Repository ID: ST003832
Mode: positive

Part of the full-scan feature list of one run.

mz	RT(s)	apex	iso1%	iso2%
628.173	266	1.5e6	17	7
118.086	266	1.5e6	-	-
454.134	266	1.4e6	21	-
733.556	266	1.3e6	-	-
808.584	266	1.2e6	-	-
618.146	266	1.1e6	26	-
126.101	266	9.0e5	-	-
245.095	266	7.4e5	-	-
397.113	266	7.0e5	-	-
511.121	266	6.6e5	-	-
704.577	266	6.2e5	-	-
628.210	266	5.9e5	19	-
296.114	266	5.2e5	-	-
176.114	268	4.6e7	0	-
175.110	268	4.3e6	-	-
172.106	268	2.0e6	5	8
464.161	268	1.8e6	13	-
128.101	269	1.6e6	-	-
129.105	271	1.9e7	-	-
410.109	271	2.2e6	-	-
201.087	271	6.3e5	12	-
409.113	271	6.2e5	-	-
576.173	272	1.1e6	26	-
586.200	274	1.4e6	15	-
120.066	274	1.1e6	-	-
568.189	274	5.2e5	-	-
148.060	277	2.0e6	-	-
83.060	277	5.9e5	-	-
155.056	278	1.1e6	6	6
120.066	281	1.3e6	-	-
429.123	281	1.2e6	24	-
428.120	287	8.0e6	-	-
148.061	287	2.8e6	5	-
427.124	287	1.9e6	-	-
433.075	288	1.9e6	-	-
132.102	290	1.3e6	-	-
132.102	297	1.4e7	-	-
139.119	297	7.3e6	-	-
173.092	302	2.5e6	7	-
308.097	303	6.1e5	-	-
132.102	305	2.3e7	0	-
549.206	305	1.1e6	17	-
531.195	305	5.2e5	-	-
542.189	306	3.3e6	21	5
524.178	308	1.5e6	22	6
584.199	308	1.2e6	-	-
541.193	308	8.0e5	-	-
616.224	308	5.4e5	23	-
139.119	309	1.4e7	-	-
86.096	309	4.8e6	-	-
144.982	309	3.0e6	-	-
92.110	309	1.9e6	-	-
326.125	312	9.3e5	12	-
289.091	314	8.8e5	13	-
118.086	315	1.3e6	-	-
222.097	320	1.8e6	7	-
282.118	320	8.4e5	-	-
426.104	320	5.6e5	-	-
204.123	321	1.9e6	10	-
124.087	321	7.4e5	9	-
130.061	321	6.2e5	-	-
86.096	327	6.2e6	-	-
127.062	329	2.3e7	4	-
112.051	329	6.7e5	-	-
133.105	336	2.5e6	-	-
261.155	336	8.7e5	11	-
171.149	336	7.8e5	-	-
138.116	338	9.8e5	-	-
263.076	342	1.4e6	12	-
420.149	342	6.9e5	21	-
120.066	347	3.0e6	-	-
132.102	348	5.6e7	7	-
139.119	348	3.3e7	0	-
86.096	348	1.4e7	6	-
92.110	348	5.9e6	-	-
162.076	348	3.1e6	7	-
138.116	348	1.4e6	-	-
307.113	348	1.3e6	-	-
124.087	348	7.3e5	-	-
130.050	348	5.5e5	-	-
133.032	350	3.1e6	-	-
192.050	356	7.2e6	7	-
136.062	356	6.7e6	-	-
174.040	356	1.4e6	7	-
104.071	356	9.2e5	-	-
205.097	359	9.0e6	12	-
188.071	359	8.5e6	12	1
120.066	359	5.8e6	-	-
216.134	359	1.7e6	-	-
199.107	359	1.3e6	-	-
104.053	359	9.9e5	6	-
210.061	359	7.2e5	-	-
113.046	359	5.8e5	-	-
150.058	360	1.9e7	0	6
151.062	360	1.4e6	8	-
86.096	363	3.0e6	-	-
233.077	363	2.9e6	7	-
138.049	364	9.6e6	1	5
133.032	364	7.7e6	6	-
155.069	364	1.5e6	-	-
